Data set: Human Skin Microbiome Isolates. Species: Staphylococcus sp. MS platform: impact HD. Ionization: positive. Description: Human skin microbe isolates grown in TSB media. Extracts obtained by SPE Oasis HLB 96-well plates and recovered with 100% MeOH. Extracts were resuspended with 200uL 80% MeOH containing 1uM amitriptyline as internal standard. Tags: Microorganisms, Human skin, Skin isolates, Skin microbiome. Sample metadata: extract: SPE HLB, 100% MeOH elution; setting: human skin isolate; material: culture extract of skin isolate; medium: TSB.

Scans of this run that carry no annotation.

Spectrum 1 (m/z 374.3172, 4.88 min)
<mz>374.3160 256.2197 255.2155 223.0311 166.9985 148.9865 130.9729 129.0738</mz>
<intensity>39 184 999 45 43 140 80 30</intensity>

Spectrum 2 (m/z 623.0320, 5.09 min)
<mz>623.0319 558.0150 540.0040 477.9846 475.9896 455.9820 415.9666 413.9704 393.9633 331.9428</mz>
<intensity>874 326 999 383 257 206 160 162 251 143</intensity>

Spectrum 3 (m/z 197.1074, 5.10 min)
<mz>197.1085 169.1086 154.0474 153.0401 141.1119 136.0712 124.0820 98.0272 72.0417 70.0267</mz>
<intensity>392 311 999 129 96 73 662 539 294 374</intensity>

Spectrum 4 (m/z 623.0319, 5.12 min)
<mz>623.0316 558.0147 540.0039 477.9845 475.9892 455.9820 415.9662 413.9708 393.9636 331.9427</mz>
<intensity>862 355 999 376 224 213 147 174 240 138</intensity>

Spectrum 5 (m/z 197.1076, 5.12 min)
<mz>197.1074 169.1092 154.0480 153.0396 141.1107 124.0826 100.0420 98.0264 72.0422 70.0270</mz>
<intensity>443 320 999 259 105 501 146 619 122 360</intensity>

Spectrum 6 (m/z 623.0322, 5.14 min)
<mz>623.0312 558.0145 540.0039 477.9850 475.9892 455.9816 415.9661 413.9702 393.9629 331.9429</mz>
<intensity>853 317 999 405 221 202 145 159 237 133</intensity>

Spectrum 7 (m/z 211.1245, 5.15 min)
<mz>211.1231 183.1269 154.0476 153.0407 138.0996 114.0612 98.0267 86.0611 72.0069 70.0272</mz>
<intensity>360 365 999 244 574 292 739 314 110 752</intensity>

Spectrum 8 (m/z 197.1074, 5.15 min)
<mz>197.1078 169.1088 155.0542 154.0481 153.0386 141.1103 124.0830 98.0261 72.0417 70.0262</mz>
<intensity>423 241 76 999 116 246 354 826 190 477</intensity>

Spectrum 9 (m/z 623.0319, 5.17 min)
<mz>623.0319 558.0153 540.0040 477.9850 475.9894 455.9827 415.9655 413.9709 393.9630 331.9431</mz>
<intensity>825 333 999 372 218 186 131 150 246 116</intensity>

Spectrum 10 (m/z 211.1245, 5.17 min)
<mz>211.1243 183.1272 154.0475 138.1001 127.0572 114.0599 98.0265 86.0610 72.0059 70.0267</mz>
<intensity>638 234 999 794 157 288 708 380 136 560</intensity>

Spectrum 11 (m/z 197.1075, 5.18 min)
<mz>197.1060 169.1100 155.0543 154.0478 153.0417 141.1111 124.0829 98.0260 72.0429 70.0260</mz>
<intensity>423 290 105 999 190 126 367 723 142 393</intensity>

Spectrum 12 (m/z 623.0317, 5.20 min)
<mz>623.0317 558.0137 540.0040 477.9849 475.9886 455.9834 415.9662 413.9705 393.9630 331.9427</mz>
<intensity>794 333 999 365 230 210 127 152 251 136</intensity>

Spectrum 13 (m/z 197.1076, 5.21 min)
<mz>197.1076 169.1100 154.0479 153.0397 141.1092 124.0827 100.0435 98.0266 72.0426 70.0265</mz>
<intensity>469 249 999 131 186 507 125 655 117 635</intensity>

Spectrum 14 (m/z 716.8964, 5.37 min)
<mz>417.1387 302.1025 258.0922 247.0575 231.0619 229.0982 201.1024 176.0149 129.0727 86.0606</mz>
<intensity>576 422 483 522 999 334 787 398 399 653</intensity>

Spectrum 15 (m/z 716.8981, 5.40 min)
<mz>417.1373 302.1036 286.1253 247.0581 231.0621 229.1000 201.1024 176.0140 129.0737 86.0610</mz>
<intensity>588 412 356 346 999 346 687 337 484 524</intensity>

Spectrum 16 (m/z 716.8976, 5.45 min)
<mz>417.1377 302.1060 258.0930 247.0573 231.0629 229.0996 201.1019 176.0133 129.0735 86.0613</mz>
<intensity>469 512 379 451 999 306 707 442 433 523</intensity>

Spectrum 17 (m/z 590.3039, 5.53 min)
<mz>548.2862 547.2827 511.3456 510.3447 312.2867 311.2810 244.0656</mz>
<intensity>22 59 21 38 245 999 48</intensity>

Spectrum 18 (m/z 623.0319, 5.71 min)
<mz>623.0314 558.0149 540.0036 477.9853 475.9889 455.9824 415.9665 413.9705 393.9631 331.9423</mz>
<intensity>844 367 999 401 233 210 142 173 273 120</intensity>

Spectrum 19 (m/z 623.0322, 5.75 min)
<mz>623.0319 558.0153 540.0040 477.9852 475.9894 455.9823 415.9649 413.9710 393.9626 331.9421</mz>
<intensity>899 319 999 378 233 199 125 141 233 114</intensity>

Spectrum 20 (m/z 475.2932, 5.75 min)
<mz>419.2291 364.1669 363.1629 309.1030 308.1011 307.0970 269.0411 253.0346 252.0334 251.0307</mz>
<intensity>27 183 645 38 189 938 40 32 153 999</intensity>

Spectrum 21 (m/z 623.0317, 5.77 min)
<mz>623.0313 558.0151 540.0039 477.9846 475.9891 455.9832 415.9664 413.9687 393.9628 331.9432</mz>
<intensity>850 334 999 380 226 191 135 156 253 123</intensity>

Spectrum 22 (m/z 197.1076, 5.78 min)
<mz>197.1065 169.1091 154.0468 152.0814 141.1108 137.0441 124.0822 98.0265 72.0415 70.0260</mz>
<intensity>384 225 999 83 212 77 351 347 118 366</intensity>

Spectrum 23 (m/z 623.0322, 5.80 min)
<mz>623.0314 558.0151 540.0038 477.9849 475.9891 455.9821 415.9663 413.9706 393.9631 331.9438</mz>
<intensity>857 319 999 377 264 212 133 170 253 128</intensity>

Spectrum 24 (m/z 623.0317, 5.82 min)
<mz>623.0317 558.0140 540.0031 477.9849 475.9890 455.9827 415.9659 413.9700 393.9635 331.9434</mz>
<intensity>873 326 999 413 243 206 157 165 249 133</intensity>

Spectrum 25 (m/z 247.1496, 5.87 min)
<mz>165.0896 155.0512 154.0492 148.0593 125.0616 124.0576 120.0485 103.0207 98.0276 70.0256</mz>
<intensity>64 65 370 179 108 999 172 55 79 60</intensity>

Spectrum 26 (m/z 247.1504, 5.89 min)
<mz>172.0899 165.0872 154.0483 148.0596 124.0572 120.0504 107.0271 103.0205 98.0259</mz>
<intensity>60 52 205 224 999 352 61 94 133</intensity>

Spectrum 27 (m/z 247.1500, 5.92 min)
<mz>172.0888 165.0885 154.0486 153.0410 148.0598 124.0572 120.0508 103.0225 98.0277 70.0304</mz>
<intensity>63 68 287 67 159 999 239 96 87 57</intensity>

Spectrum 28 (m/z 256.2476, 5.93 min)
<mz>256.2469 197.1073 116.0781 102.0581 88.0400</mz>
<intensity>999 58 48 105 203</intensity>

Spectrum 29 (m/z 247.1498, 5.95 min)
<mz>172.0863 154.0479 148.0600 125.0621 124.0576 120.0515 107.0289 98.0278 83.0250</mz>
<intensity>128 191 192 85 999 333 51 139 59</intensity>

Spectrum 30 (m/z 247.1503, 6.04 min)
<mz>172.0906 165.0919 154.0473 148.0612 125.0602 124.0575 120.0508 107.0266 98.0257 70.0258</mz>
<intensity>109 90 344 167 69 999 273 60 83 92</intensity>

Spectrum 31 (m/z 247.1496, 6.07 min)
<mz>172.0888 165.0893 154.0482 148.0603 124.0576 120.0501 107.0289 103.0205 98.0270 70.0266</mz>
<intensity>77 79 236 258 999 393 72 53 105 49</intensity>

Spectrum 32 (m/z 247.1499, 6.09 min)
<mz>245.1154 165.0877 154.0477 148.0597 124.0578 120.0514 107.0253 103.0204 98.0270</mz>
<intensity>51 102 209 230 999 395 58 48 103</intensity>

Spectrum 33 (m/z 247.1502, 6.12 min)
<mz>165.0856 154.0475 153.0397 148.0613 125.0611 124.0578 120.0504 107.0281 98.0260 83.0227</mz>
<intensity>132 244 50 267 62 999 344 97 203 69</intensity>

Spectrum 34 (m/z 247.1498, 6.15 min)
<mz>165.0881 154.0482 148.0614 125.0465 124.0570 120.0500 107.0289 103.0217 98.0291 70.0266</mz>
<intensity>114 247 244 50 999 276 155 110 122 84</intensity>

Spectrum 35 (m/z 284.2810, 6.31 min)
<mz>284.2807 130.0932 121.0715 116.0786 114.0638 102.0586 97.0699 88.0410 74.0228</mz>
<intensity>999 23 26 40 28 139 36 118 40</intensity>

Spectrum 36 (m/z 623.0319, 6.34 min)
<mz>623.0314 558.0150 540.0042 477.9853 475.9902 455.9829 415.9664 413.9699 393.9630 331.9428</mz>
<intensity>895 329 999 409 229 215 166 155 229 131</intensity>

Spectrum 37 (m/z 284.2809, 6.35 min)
<mz>284.2809 240.2485 158.1311 107.0524 102.0581 100.0442 88.0399 85.0280 83.0505</mz>
<intensity>999 42 60 76 89 66 142 43 44</intensity>

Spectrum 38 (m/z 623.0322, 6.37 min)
<mz>623.0316 558.0150 540.0043 477.9851 475.9891 455.9817 415.9665 413.9703 393.9629 331.9438</mz>
<intensity>807 330 999 382 243 215 151 153 228 139</intensity>

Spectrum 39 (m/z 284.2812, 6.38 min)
<mz>284.2802 228.2162 116.0779 102.0577 97.0657 95.0491 88.0402 86.0216</mz>
<intensity>999 29 54 116 38 27 148 26</intensity>

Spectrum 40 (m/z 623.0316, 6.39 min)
<mz>623.0320 558.0154 540.0035 477.9848 475.9880 455.9814 415.9654 413.9702 393.9628 331.9433</mz>
<intensity>817 357 999 384 236 184 136 144 241 136</intensity>

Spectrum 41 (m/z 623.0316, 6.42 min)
<mz>623.0319 558.0145 540.0036 477.9846 475.9893 455.9832 415.9658 413.9704 393.9633 331.9427</mz>
<intensity>826 354 999 403 247 205 145 153 250 115</intensity>

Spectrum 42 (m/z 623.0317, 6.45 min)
<mz>623.0317 558.0148 540.0033 477.9850 475.9894 455.9823 415.9649 413.9709 393.9636 331.9424</mz>
<intensity>935 342 999 386 228 214 136 148 235 126</intensity>

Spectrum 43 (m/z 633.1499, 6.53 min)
<mz>633.1509 357.0573 356.0590 355.0585 301.0493 286.9963 285.9962 266.9829 225.0246 223.0427</mz>
<intensity>999 207 61 100 93 112 68 65 82 104</intensity>

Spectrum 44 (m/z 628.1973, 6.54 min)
<mz>371.0929 359.0182 357.0581 356.0627 355.0593 300.0506 299.0483 284.9962 225.0256 223.0439</mz>
<intensity>186 339 304 434 999 196 480 551 296 701</intensity>

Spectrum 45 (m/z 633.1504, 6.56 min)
<mz>633.1500 357.0591 356.0604 355.0606 301.0482 300.0508 286.9930 284.9970 225.0237 223.0446</mz>
<intensity>999 173 132 90 75 100 68 72 107 94</intensity>

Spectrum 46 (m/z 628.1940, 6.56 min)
<mz>371.0916 359.0167 357.0590 356.0609 355.0603 300.0486 299.0495 284.9972 225.0256 223.0444</mz>
<intensity>202 289 262 491 999 161 526 510 380 408</intensity>

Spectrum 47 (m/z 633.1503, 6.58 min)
<mz>633.1489 357.0591 356.0613 355.0586 300.0494 299.0500 286.9955 284.9946 225.0284 223.0443</mz>
<intensity>999 191 108 150 95 126 117 91 98 109</intensity>

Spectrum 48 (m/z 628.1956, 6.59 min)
<mz>371.0941 359.0199 357.0605 356.0614 355.0594 300.0508 299.0480 284.9965 225.0255 223.0451</mz>
<intensity>145 261 188 420 999 172 478 336 319 536</intensity>

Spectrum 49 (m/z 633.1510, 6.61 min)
<mz>633.1500 357.0575 356.0613 355.0598 301.0452 299.0484 286.9934 284.9949 225.0263 223.0488</mz>
<intensity>999 298 123 151 105 122 131 111 160 162</intensity>

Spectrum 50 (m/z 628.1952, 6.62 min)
<mz>625.0391 359.0179 356.0603 355.0596 299.0484 285.9969 284.9965 266.9813 225.0258 223.0454</mz>
<intensity>185 344 431 999 642 169 402 149 345 626</intensity>

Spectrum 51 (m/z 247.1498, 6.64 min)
<mz>172.0846 165.0889 154.0478 148.0599 125.0605 124.0574 120.0512 107.0282 98.0273 65.9954</mz>
<intensity>40 135 150 257 86 999 99 87 27 32</intensity>

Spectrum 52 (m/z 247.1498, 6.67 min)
<mz>172.0898 165.0885 154.0480 148.0600 125.0603 124.0575 120.0509 107.0289 98.0260 70.0263</mz>
<intensity>51 81 113 258 72 999 156 95 95 45</intensity>

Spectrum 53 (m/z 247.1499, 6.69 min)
<mz>189.0920 165.0901 154.0482 148.0604 125.0607 124.0572 120.0504 107.0282 83.0238 70.0268</mz>
<intensity>57 129 139 283 44 999 159 50 37 43</intensity>

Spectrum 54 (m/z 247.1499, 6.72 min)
<mz>165.0893 154.0473 153.0390 148.0601 125.0600 124.0574 120.0506 107.0291 98.0265 83.0243</mz>
<intensity>66 102 26 202 81 999 133 82 60 33</intensity>

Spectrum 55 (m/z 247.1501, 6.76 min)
<mz>165.0892 154.0480 153.0421 149.0569 148.0609 125.0620 124.0572 120.0513 107.0285 65.9947</mz>
<intensity>98 93 22 22 260 30 999 149 64 24</intensity>

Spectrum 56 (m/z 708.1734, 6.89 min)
<mz>708.1707 538.4853 537.4882 361.0157 360.0211 358.0583 356.0602 355.0586 301.0441 223.0451</mz>
<intensity>999 69 124 68 67 78 71 63 63 53</intensity>

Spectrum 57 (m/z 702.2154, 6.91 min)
<mz>429.0821 371.0919 359.0195 357.0587 356.0612 355.0602 299.0492 284.9961 225.0250 223.0452</mz>
<intensity>225 228 497 246 355 999 549 405 254 505</intensity>

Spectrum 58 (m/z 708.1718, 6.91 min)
<mz>708.1710 537.4849 361.0149 358.0595 357.0590 356.0598 355.0585 300.0462 225.0419 223.0448</mz>
<intensity>999 58 63 84 145 60 71 51 53 58</intensity>

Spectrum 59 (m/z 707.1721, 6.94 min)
<mz>707.1697 361.0165 359.0190 357.0588 356.0614 355.0588 301.0477 299.0488 284.9943 223.0450</mz>
<intensity>999 111 112 278 167 157 107 112 93 154</intensity>

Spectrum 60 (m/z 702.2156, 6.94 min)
<mz>429.0835 371.0927 359.0196 357.0587 356.0615 355.0601 299.0487 284.9954 225.0250 223.0449</mz>
<intensity>215 214 566 213 393 999 515 405 200 452</intensity>

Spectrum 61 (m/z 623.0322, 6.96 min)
<mz>623.0315 558.0148 540.0035 477.9851 475.9903 455.9825 415.9663 413.9701 393.9633 331.9430</mz>
<intensity>873 342 999 406 247 204 154 156 228 133</intensity>

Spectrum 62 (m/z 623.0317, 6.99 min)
<mz>623.0320 558.0143 540.0041 477.9847 475.9900 455.9818 415.9659 413.9703 393.9633 331.9434</mz>
<intensity>944 316 999 377 223 186 155 175 239 136</intensity>

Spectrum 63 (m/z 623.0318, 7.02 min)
<mz>623.0320 558.0146 540.0038 477.9858 475.9897 455.9828 415.9660 413.9697 393.9632 331.9425</mz>
<intensity>887 337 999 426 239 223 145 177 248 118</intensity>

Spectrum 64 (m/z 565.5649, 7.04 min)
<mz>328.3284 327.3266 312.3043 311.3014 310.2985 309.3146 299.2934 283.2694 282.2646 281.2810</mz>
<intensity>90 141 51 237 891 234 227 242 999 209</intensity>

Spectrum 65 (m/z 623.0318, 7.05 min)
<mz>623.0319 558.0148 540.0038 477.9851 475.9892 455.9829 415.9656 413.9701 393.9626 331.9427</mz>
<intensity>854 326 999 396 241 199 150 161 250 144</intensity>

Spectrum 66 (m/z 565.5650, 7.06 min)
<mz>328.3302 327.3244 311.3005 310.2983 309.3140 299.2939 284.2729 283.2678 282.2650 281.2823</mz>
<intensity>52 176 280 916 133 178 49 272 999 182</intensity>

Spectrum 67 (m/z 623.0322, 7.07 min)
<mz>623.0317 558.0151 540.0043 477.9851 475.9900 455.9817 415.9658 413.9690 393.9630 331.9433</mz>
<intensity>863 340 999 408 258 200 146 153 240 139</intensity>

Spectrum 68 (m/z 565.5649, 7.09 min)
<mz>565.5675 328.3303 327.3265 311.3013 310.2989 309.3163 299.2920 283.2682 282.2658 281.2812</mz>
<intensity>74 50 203 245 952 115 158 188 999 162</intensity>

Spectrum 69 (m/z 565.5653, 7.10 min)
<mz>327.3252 311.3001 310.2980 309.3157 300.2962 299.2924 284.2773 283.2690 282.2651 281.2815</mz>
<intensity>190 256 938 110 37 122 41 201 999 248</intensity>

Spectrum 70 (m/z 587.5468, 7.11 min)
<mz>587.5471 585.4327 585.3744 558.0153 475.9896 310.3033 211.1277</mz>
<intensity>999 59 19 141 20 18 17</intensity>

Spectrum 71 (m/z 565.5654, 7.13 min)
<mz>328.3300 327.3251 311.3009 310.2983 309.3148 300.2956 299.2928 283.2684 282.2655 281.2803</mz>
<intensity>70 158 195 892 134 65 218 231 999 149</intensity>

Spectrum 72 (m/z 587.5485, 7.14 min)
<mz>587.5472 586.0409 585.4343 559.0103 558.0079 494.0003 475.9836 455.9887 437.1804</mz>
<intensity>999 52 22 24 116 15 21 14 16</intensity>

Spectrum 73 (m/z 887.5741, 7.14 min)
<mz>887.5748 646.3434 645.3441 347.0817 340.9792</mz>
<intensity>999 27 103 18 21</intensity>

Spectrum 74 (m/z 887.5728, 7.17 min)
<mz>887.5750 645.3453 631.3236</mz>
<intensity>999 97 33</intensity>

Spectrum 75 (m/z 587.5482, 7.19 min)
<mz>587.5463 586.0456 585.4198 559.0142 558.0129 532.2509 531.2460 475.9952 475.1771 310.2969</mz>
<intensity>999 19 14 17 87 13 34 13 13 14</intensity>

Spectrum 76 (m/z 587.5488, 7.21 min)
<mz>587.5481 586.0482 558.0191 531.2448 476.1804 475.9922 475.1891 455.9888 237.0929</mz>
<intensity>999 23 85 10 17 11 14 9 11</intensity>

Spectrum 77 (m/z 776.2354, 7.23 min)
<mz>429.0793 371.0929 359.0190 357.0570 356.0610 355.0596 300.0490 299.0487 284.9973 223.0441</mz>
<intensity>168 314 425 196 322 999 185 567 251 309</intensity>

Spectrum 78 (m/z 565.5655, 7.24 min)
<mz>328.3286 327.3262 311.3019 310.2986 309.3152 300.2949 299.2926 283.2692 282.2651 281.2807</mz>
<intensity>42 215 235 999 180 43 194 213 949 175</intensity>

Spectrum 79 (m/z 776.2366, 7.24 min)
<mz>429.0833 371.0929 359.0191 357.0563 356.0607 355.0601 300.0498 299.0493 284.9959 223.0449</mz>
<intensity>213 272 398 201 305 999 165 436 243 338</intensity>

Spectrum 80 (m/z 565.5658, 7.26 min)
<mz>565.5653 327.3245 311.3023 310.2984 309.3141 300.2958 299.2934 283.2682 282.2657 281.2798</mz>
<intensity>47 183 280 967 171 55 170 230 999 146</intensity>

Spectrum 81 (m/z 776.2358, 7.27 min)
<mz>429.0826 371.0912 359.0191 357.0587 356.0612 355.0606 300.0496 299.0489 284.9962 223.0447</mz>
<intensity>213 256 442 211 365 999 152 478 280 289</intensity>

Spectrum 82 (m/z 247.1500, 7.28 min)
<mz>165.0885 154.0463 148.0605 125.0612 124.0573 120.0502 107.0277 103.0225 83.0234 70.0274</mz>
<intensity>99 41 298 78 999 170 49 28 20 23</intensity>

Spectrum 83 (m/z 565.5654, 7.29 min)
<mz>328.3285 327.3264 311.3029 310.2988 309.3144 300.2964 299.2946 283.2681 282.2650 281.2818</mz>
<intensity>67 180 191 999 163 45 156 194 963 159</intensity>

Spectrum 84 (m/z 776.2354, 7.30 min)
<mz>429.0806 371.0921 359.0193 357.0581 356.0607 355.0604 299.0495 284.9961 225.0259 223.0449</mz>
<intensity>201 242 475 194 344 999 543 298 158 382</intensity>

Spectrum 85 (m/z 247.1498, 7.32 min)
<mz>189.0934 165.0883 154.0484 148.0606 125.0574 124.0574 120.0500 107.0281 83.0255</mz>
<intensity>25 66 123 306 50 999 108 71 32</intensity>

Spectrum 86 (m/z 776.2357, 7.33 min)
<mz>429.0822 371.0921 359.0187 356.0622 355.0591 300.0478 299.0475 284.9994 281.0391 223.0471</mz>
<intensity>168 355 416 196 999 190 596 193 151 271</intensity>

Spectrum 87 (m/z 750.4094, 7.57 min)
<mz>713.3883 712.3860 711.3840 710.3865 709.3832 693.3514</mz>
<intensity>40 263 592 447 999 22</intensity>

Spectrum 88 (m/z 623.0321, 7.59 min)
<mz>623.0318 558.0145 540.0039 477.9852 475.9899 455.9828 415.9661 413.9698 393.9626 331.9428</mz>
<intensity>916 361 999 379 247 213 149 154 269 146</intensity>

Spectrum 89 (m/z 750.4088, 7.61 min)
<mz>714.3826 713.3878 712.3833 711.3813 710.3859 709.3831</mz>
<intensity>20 33 223 482 514 999</intensity>

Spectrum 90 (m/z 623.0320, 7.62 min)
<mz>623.0313 558.0148 540.0037 477.9845 475.9897 455.9823 415.9659 413.9706 393.9621 331.9422</mz>
<intensity>832 326 999 368 232 218 133 149 222 127</intensity>

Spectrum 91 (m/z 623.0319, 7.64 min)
<mz>623.0321 558.0161 540.0037 477.9850 475.9897 455.9825 415.9654 413.9689 393.9635 331.9426</mz>
<intensity>867 304 999 371 201 194 143 137 218 119</intensity>

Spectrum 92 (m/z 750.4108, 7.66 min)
<mz>713.3795 712.3831 711.3831 710.3849 709.3840 695.3406</mz>
<intensity>36 212 488 463 999 23</intensity>

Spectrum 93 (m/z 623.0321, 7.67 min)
<mz>623.0319 558.0140 540.0040 477.9850 475.9894 455.9815 415.9645 413.9707 393.9629 331.9423</mz>
<intensity>833 321 999 357 235 220 149 146 236 118</intensity>

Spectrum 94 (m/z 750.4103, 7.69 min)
<mz>713.3873 712.3845 711.3828 710.3835 709.3840 693.3575</mz>
<intensity>40 238 578 482 999 38</intensity>

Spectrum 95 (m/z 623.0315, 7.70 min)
<mz>623.0324 558.0156 540.0037 477.9848 475.9895 455.9814 415.9655 413.9707 393.9628 331.9433</mz>
<intensity>816 316 999 422 221 184 130 149 221 121</intensity>

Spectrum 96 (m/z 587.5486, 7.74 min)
<mz>587.5490 585.4335 558.0142 437.1845 274.9554</mz>
<intensity>999 55 258 54 47</intensity>

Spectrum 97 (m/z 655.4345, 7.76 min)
<mz>655.4328 537.4890 463.2934 462.3010 461.2923 460.2907 446.2704 445.2683 311.2810 283.2507</mz>
<intensity>999 61 42 95 413 878 132 371 57 67</intensity>

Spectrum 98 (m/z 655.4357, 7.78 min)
<mz>655.4355 537.4867 478.2982 462.3047 461.2921 460.2896 446.2711 445.2664 311.2823 255.1183</mz>
<intensity>740 89 37 46 363 999 147 233 35 52</intensity>

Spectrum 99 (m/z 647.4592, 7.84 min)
<mz>647.4599 608.4167 591.4012 442.2858 441.2867 385.2245 348.1697 347.1694 291.0998 147.0892</mz>
<intensity>999 63 33 72 121 38 60 135 141 92</intensity>

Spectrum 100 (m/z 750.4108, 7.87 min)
<mz>713.3848 712.3842 711.3815 710.3853 709.3823 693.3551</mz>
<intensity>46 219 587 500 999 35</intensity>
